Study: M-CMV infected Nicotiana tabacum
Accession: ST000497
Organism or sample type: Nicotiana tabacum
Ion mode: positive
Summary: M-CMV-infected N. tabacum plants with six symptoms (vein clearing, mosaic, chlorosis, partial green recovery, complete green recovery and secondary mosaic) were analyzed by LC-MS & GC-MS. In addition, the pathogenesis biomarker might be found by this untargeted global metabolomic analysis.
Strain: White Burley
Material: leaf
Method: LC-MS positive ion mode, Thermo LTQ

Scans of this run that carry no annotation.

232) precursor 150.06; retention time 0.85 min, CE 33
150.03 1.000; 122.92 0.111; 131.89 0.104; 131.05 0.044; 122.08 0.034; 132.96 0.032; 102.97 0.023; 120.93 0.021; 107.02 0.006; 104.11 0.005

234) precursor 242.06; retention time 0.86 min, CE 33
224.03 1.000; 225.01 0.248; 206.90 0.168; 223.38 0.157; 188.91 0.140; 206.28 0.036; 79.92 0.034

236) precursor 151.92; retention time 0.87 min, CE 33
134.92 1.000; 123.03 0.225; 151.87 0.038; 132.81 0.034; 124.08 0.029

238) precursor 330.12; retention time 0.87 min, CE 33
295.02 1.000; 259.08 0.389; 276.83 0.092; 312.38 0.071; 240.94 0.066; 162.91 0.031; 217.00 0.029; 313.16 0.027

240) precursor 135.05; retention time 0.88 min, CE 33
88.85 1.000; 106.73 0.375; 134.97 0.221; 116.84 0.127; 115.81 0.088; 87.92 0.046; 61.92 0.033

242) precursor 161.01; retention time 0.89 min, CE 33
129.88 1.000; 161.06 0.294; 131.00 0.040; 131.93 0.037; 143.01 0.029; 133.01 0.026; 144.08 0.024; 146.05 0.022; 118.01 0.021

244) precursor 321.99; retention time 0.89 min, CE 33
277.99 1.000

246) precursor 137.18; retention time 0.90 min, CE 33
135.91 1.000; 136.94 0.105

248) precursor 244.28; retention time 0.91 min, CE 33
83.92 1.000; 215.19 0.444; 216.16 0.090; 85.02 0.063; 225.15 0.050; 227.12 0.042; 226.19 0.032; 81.94 0.027

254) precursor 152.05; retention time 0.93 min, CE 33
151.97 1.000; 134.94 0.216; 123.06 0.033; 109.99 0.030; 136.10 0.018; 108.87 0.015; 124.03 0.007; 134.01 0.005

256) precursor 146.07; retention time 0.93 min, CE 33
146.02 1.000; 127.90 0.461; 86.99 0.410; 103.99 0.335; 128.90 0.265; 85.88 0.111; 59.86 0.057; 127.14 0.044; 84.85 0.012; 110.96 0.010

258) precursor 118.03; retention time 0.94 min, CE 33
71.95 1.000; 117.98 0.445

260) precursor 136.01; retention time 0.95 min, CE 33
135.93 1.000; 88.94 0.068; 107.01 0.037; 117.91 0.025; 117.07 0.017; 119.03 0.013; 107.94 0.012; 89.97 0.009; 109.02 0.007; 92.94 0.007

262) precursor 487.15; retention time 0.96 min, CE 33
244.04 1.000; 422.03 0.034

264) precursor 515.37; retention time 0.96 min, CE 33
341.33 1.000; 458.29 0.328; 497.39 0.231; 432.32 0.225; 469.37 0.217; 342.34 0.176; 284.21 0.143; 472.35 0.091; 459.37 0.085; 258.16 0.084

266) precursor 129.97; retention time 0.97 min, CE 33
130.01 1.000; 84.87 0.110; 111.95 0.099; 110.94 0.017; 66.94 0.005

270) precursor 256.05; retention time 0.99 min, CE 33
123.88 1.000

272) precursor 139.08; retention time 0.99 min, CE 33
138.93 1.000; 120.92 0.295; 95.01 0.038; 121.92 0.013

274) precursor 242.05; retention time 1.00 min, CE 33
224.87 1.000; 206.79 0.040; 223.24 0.022

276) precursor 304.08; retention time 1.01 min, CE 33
286.93 1.000; 286.29 0.255; 199.09 0.187; 285.57 0.053; 130.02 0.028; 110.96 0.020

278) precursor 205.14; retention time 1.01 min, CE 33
187.09 1.000; 185.98 0.477; 170.00 0.275; 145.09 0.126; 169.21 0.111; 149.13 0.099; 187.98 0.065; 84.81 0.055

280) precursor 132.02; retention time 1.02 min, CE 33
132.08 1.000; 86.96 0.047; 113.95 0.041; 68.89 0.038; 84.96 0.014; 112.93 0.013; 86.12 0.007

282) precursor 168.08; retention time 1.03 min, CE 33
149.89 1.000

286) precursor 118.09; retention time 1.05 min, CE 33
117.87 1.000; 99.96 0.291; 71.88 0.276; 98.93 0.034; 101.03 0.034; 84.97 0.018; 74.87 0.013; 75.85 0.012; 73.88 0.010; 88.93 0.007

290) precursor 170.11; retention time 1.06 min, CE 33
123.95 1.000; 152.99 0.268

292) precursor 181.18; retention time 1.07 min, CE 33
134.06 1.000; 132.95 0.603; 134.98 0.241; 163.00 0.226; 162.03 0.053; 164.10 0.039; 160.97 0.027; 136.04 0.026

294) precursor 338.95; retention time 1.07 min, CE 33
170.00 1.000; 123.98 0.069; 152.92 0.050

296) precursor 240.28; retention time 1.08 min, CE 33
197.18 1.000; 211.17 0.289; 198.13 0.134; 212.24 0.051; 223.13 0.043

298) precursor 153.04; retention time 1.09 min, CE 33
135.97 1.000; 125.10 0.421; 106.87 0.337; 135.16 0.065; 152.91 0.046; 124.26 0.031; 132.97 0.030

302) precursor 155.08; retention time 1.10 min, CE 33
137.00 1.000; 137.96 0.766; 108.06 0.290; 109.04 0.238; 107.05 0.088; 135.93 0.064
